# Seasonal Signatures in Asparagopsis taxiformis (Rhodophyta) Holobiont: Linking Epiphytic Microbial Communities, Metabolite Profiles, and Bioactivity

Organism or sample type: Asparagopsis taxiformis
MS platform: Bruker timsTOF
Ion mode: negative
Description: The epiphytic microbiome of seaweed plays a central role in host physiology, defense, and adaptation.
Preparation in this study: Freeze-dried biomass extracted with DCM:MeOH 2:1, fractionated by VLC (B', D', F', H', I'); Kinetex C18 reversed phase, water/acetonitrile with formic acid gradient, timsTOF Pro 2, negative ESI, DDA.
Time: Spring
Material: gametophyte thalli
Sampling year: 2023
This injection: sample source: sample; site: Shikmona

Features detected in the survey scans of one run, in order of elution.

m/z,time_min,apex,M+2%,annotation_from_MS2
284.8676,12.27,3.9e3,-,
162.9601,12.27,3.9e3,-,
390.8318,12.27,3.3e3,-,
376.9067,12.30,3.7e3,-,
217.0032,13.23,4.1e3,-,
141.0169,13.26,5.1e3,-,
394.8512,13.48,4.3e3,-,
222.9151,13.55,5.3e3,-,
434.8459,13.57,3.3e3,-,
328.8803,13.60,5.0e3,-,
440.8607,13.64,4.2e3,-,
144.9650,13.68,3.6e3,-,
299.0447,13.70,3.5e3,-,
239.0778,13.72,3.6e4,8,
261.0598,13.72,7.2e3,-,
221.0672,13.72,5.3e3,-,
301.0522,13.72,4.7e3,-,
293.1761,13.74,5.3e4,-,C17H25O4-
236.1056,13.74,1.6e4,-,
221.1546,13.74,1.0e4,-,
220.1472,13.74,6.0e3,-,
315.1579,13.74,4.3e3,-,
204.9133,13.82,3.8e3,-,
140.9783,13.84,3.3e3,-,
244.8751,13.90,5.1e3,-,
277.1841,13.92,7.6e3,-,
235.1214,13.94,1.3e4,-,
221.1547,13.94,7.9e3,-,
292.1921,13.94,5.4e3,-,
178.9031,13.96,3.5e3,-,
291.1999,13.98,5.4e3,-,
311.1692,14.01,3.3e3,-,
555.2852,14.08,3.6e3,-,
199.1703,14.31,3.8e3,-,
365.1639,14.34,1.0e4,17,
467.2862,14.39,6.8e3,-,
533.4057,14.41,5.9e3,-,
330.2907,14.41,4.5e3,-,
407.2652,14.43,2.6e4,-,
389.3089,14.43,1.4e4,-,
473.3848,14.43,1.1e4,-,
718.3141,14.44,4.5e3,-,
305.1975,14.46,2.4e4,9,
445.2390,14.48,5.2e3,-,
329.2881,14.50,1.6e4,-,
509.3614,14.50,8.0e3,45,
408.2674,14.50,7.8e3,-,
474.3870,14.50,4.4e3,-,
519.3901,14.51,3.3e3,-,
677.5486,14.53,3.2e3,51,
443.2417,14.56,1.2e4,-,
690.2830,14.58,8.3e3,-,
205.1598,14.64,4.5e4,-,
134.8946,14.71,6.8e3,-,
227.2018,14.73,1.9e4,-,
